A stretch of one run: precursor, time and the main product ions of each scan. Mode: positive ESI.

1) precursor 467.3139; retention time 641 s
(95.0093 16); (186.2211 100); (367.1664 12); (380.1630 6); (467.3163 40)

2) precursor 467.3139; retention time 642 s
(149.0561 11); (166.0600 9); (186.2206 100); (447.2553 10); (467.3123 37)

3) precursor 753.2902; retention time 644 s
(101.0696 5); (313.2668 3); (366.1583 1); (387.1289 24); (387.2354 2); (387.3851 1); (388.1386 12); (389.1427 13); (414.1761 3); (748.9152 1); (749.1890 1); (751.6889 1); (753.2892 100)

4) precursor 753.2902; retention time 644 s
(204.0633 27); (387.1300 44); (388.1390 100); (389.1451 37); (389.4084 3); (390.1456 8); (391.0916 3); (421.1706 4); (513.2494 3); (753.2904 5)

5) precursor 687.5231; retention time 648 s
(60.0439 100); (101.0696 11); (102.0901 17); (474.3114 6)

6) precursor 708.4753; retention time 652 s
(60.0438 100); (101.0693 19); (102.0906 70); (607.3841 3)

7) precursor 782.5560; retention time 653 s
(43.0168 3); (60.0439 96); (101.0695 22); (102.0905 100); (102.1420 3); (104.0971 3); (133.0986 3); (184.0731 4); (782.5635 7)

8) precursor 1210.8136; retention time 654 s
(259.1684 94); (412.4787 4); (527.3023 5); (543.6107 4); (690.5333 6); (749.4257 7); (785.4633 7); (895.4551 4); (897.5803 4); (951.5125 6); (969.5378 4); (1007.5828 8); (1025.5969 4); (1063.6521 14); (1119.7094 8); (1175.7927 4); (1202.9464 4); (1210.8101 100)

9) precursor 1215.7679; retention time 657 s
(298.8239 3); (633.6581 4); (635.8262 1); (960.0153 4); (1197.8208 16); (1215.7654 100)

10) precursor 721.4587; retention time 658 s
(200.0700 81); (236.1067 8); (263.0485 44); (309.0484 7); (333.1162 11); (337.1526 60); (345.1460 8); (355.1646 20); (363.1323 11); (365.1213 39); (381.1386 5); (381.8947 13); (421.1802 13); (460.2303 34); (464.3067 13); (551.3315 25); (575.9882 6); (721.4557 100)

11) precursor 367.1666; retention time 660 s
(98.0588 24); (117.0547 20); (154.0855 60); (160.0759 100); (184.0759 40); (190.0877 51); (220.0761 18); (224.1065 28); (240.1018 38); (240.1349 40); (250.1115 52); (252.1273 60); (263.1216 34); (265.1346 83); (266.1181 27); (279.1502 53); (305.1290 24); (319.1059 23)

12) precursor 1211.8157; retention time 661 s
(85.0282 27); (219.1724 35); (221.1173 27); (259.1683 44); (544.3001 29); (563.2288 21); (564.2291 19); (748.4117 27); (804.4735 25); (844.5421 20); (857.4066 33); (858.4113 100); (860.5412 24); (913.4734 20); (914.4758 99); (916.5958 25); (970.5376 49); (1211.8163 27)

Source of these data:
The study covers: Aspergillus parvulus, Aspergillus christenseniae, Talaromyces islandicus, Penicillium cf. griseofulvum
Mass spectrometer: 6545 Q-TOF LC/MS
Dataset: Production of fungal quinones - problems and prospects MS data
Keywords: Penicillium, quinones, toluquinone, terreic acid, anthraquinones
